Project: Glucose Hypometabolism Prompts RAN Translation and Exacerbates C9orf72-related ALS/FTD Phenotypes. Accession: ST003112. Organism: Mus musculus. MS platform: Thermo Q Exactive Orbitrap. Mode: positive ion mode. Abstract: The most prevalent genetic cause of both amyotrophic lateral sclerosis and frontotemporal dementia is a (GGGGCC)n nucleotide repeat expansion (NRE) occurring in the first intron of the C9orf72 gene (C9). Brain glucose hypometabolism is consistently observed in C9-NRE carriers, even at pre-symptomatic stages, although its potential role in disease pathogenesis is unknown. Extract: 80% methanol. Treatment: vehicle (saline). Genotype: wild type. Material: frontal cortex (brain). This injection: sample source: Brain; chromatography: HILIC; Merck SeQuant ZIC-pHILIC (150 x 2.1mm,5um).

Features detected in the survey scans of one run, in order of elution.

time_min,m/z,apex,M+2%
11.60,289.078,7.1e4,-
11.60,283.123,5.9e4,-
11.60,157.073,5.1e4,-
11.60,281.105,2.9e4,-
11.62,416.070,3.4e5,-
11.62,219.097,1.7e5,-
11.62,323.108,9.2e4,-
11.62,167.081,7.0e4,-
11.62,258.144,6.1e4,-
11.62,261.155,6.1e4,-
11.62,128.081,5.3e4,-
11.62,162.021,5.2e4,-
11.62,188.055,4.8e4,-
11.62,178.070,4.8e4,-
11.62,123.091,4.3e4,-
11.62,249.143,4.1e4,-
11.62,159.076,3.6e4,-
11.64,292.101,3.1e5,-
11.64,228.026,2.1e5,-
11.64,249.107,2.1e5,-
11.64,250.050,2.0e5,-
11.64,557.089,8.5e4,-
11.64,337.123,6.7e4,-
11.64,285.068,6.2e4,-
11.64,184.064,5.8e4,-
11.64,102.066,5.4e4,-
11.64,400.146,3.1e4,-
11.66,205.034,3.1e5,-
11.66,172.060,3.0e5,-
11.66,449.108,9.2e4,-
11.66,466.019,8.4e4,-
11.66,263.086,7.2e4,-
11.66,89.071,7.2e4,-
11.66,325.091,6.8e4,-
11.66,536.163,5.8e4,-
11.66,331.088,5.8e4,-
11.66,698.106,5.0e4,-
11.66,423.139,4.8e4,-
11.66,319.160,4.4e4,-
11.66,269.105,4.2e4,-
11.66,193.143,3.8e4,-
11.66,261.193,3.5e4,-
11.66,450.126,3.3e4,-
11.66,130.122,2.9e4,-
11.66,100.039,2.8e4,-
11.66,134.117,2.3e4,-
11.68,559.156,2.7e5,-
11.68,305.026,2.4e5,-
11.68,565.081,1.9e5,-
11.68,343.011,1.5e5,-
11.68,377.176,9.8e4,-
11.68,446.045,9.7e4,-
11.68,205.118,6.4e4,-
11.68,146.165,4.5e4,-
11.68,175.118,3.8e4,-
11.68,364.993,3.6e4,-
11.68,97.039,3.5e4,-
11.68,610.182,3.3e4,-
11.68,140.081,3.2e4,-
11.68,195.087,3.2e4,-
11.68,168.076,3.1e4,-
11.68,194.153,3.0e4,-
11.68,213.159,3.0e4,-
11.70,353.113,3.3e5,-
11.70,183.052,1.1e5,-
11.70,143.023,9.9e4,-
11.70,158.117,7.6e4,-
11.70,706.100,7.1e4,-
11.70,179.981,4.9e4,-
11.70,587.063,4.4e4,-
11.70,235.912,4.1e4,-
11.70,270.147,3.6e4,-
11.70,222.000,2.9e4,-
11.70,180.101,2.5e4,-
11.72,268.102,3.0e5,-
11.72,380.121,2.7e5,-
11.72,290.144,1.3e5,-
11.72,562.092,1.1e5,-
11.72,335.134,1.1e5,-
11.72,315.157,5.7e4,-
11.72,185.989,4.9e4,-
11.72,310.131,4.2e4,-
11.72,132.071,3.9e4,-
11.72,590.126,3.5e4,-
11.72,259.128,3.4e4,-
11.72,142.037,2.9e4,-
11.74,302.062,2.3e5,-
11.74,166.097,1.0e5,-
11.74,278.079,6.8e4,-
11.74,327.007,5.5e4,-
11.74,213.123,4.2e4,-
11.74,126.102,3.6e4,-
11.74,153.077,3.4e4,-
11.74,596.076,3.4e4,-
11.74,120.966,3.3e4,-
11.74,286.102,2.9e4,-
11.74,259.112,2.8e4,-
11.74,216.160,2.5e4,-
11.74,141.102,2.5e4,-
11.74,188.127,2.2e4,-
